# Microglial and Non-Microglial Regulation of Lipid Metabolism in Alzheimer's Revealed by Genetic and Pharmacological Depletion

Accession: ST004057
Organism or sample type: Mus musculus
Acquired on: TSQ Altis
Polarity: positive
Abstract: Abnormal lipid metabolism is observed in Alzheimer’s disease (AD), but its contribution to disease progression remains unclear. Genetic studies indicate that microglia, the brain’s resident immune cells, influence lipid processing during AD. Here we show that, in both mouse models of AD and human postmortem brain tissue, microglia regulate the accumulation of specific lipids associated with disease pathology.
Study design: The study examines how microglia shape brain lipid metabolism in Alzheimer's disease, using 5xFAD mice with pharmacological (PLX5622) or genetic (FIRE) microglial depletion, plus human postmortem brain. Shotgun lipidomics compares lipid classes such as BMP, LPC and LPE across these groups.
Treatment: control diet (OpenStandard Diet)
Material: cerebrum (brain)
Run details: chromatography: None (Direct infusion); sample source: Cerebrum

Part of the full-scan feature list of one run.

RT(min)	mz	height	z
0.17	638.2	2.0e5	-
0.17	537.8	1.8e5	-
0.17	827.1	1.2e5	-
0.19	587.6	7.3e5	-
0.19	746.8	1.8e5	-
0.19	689.6	1.4e5	-
0.20	581.8	6.9e5	-
0.20	641.8	2.4e5	-
0.21	803.7	2.0e5	-
0.21	697.1	1.5e5	-
0.21	691.7	1.2e5	-
0.22	660.7	3.1e5	-
0.22	712.0	2.1e5	-
0.22	783.8	1.6e5	-
0.22	751.9	1.2e5	-
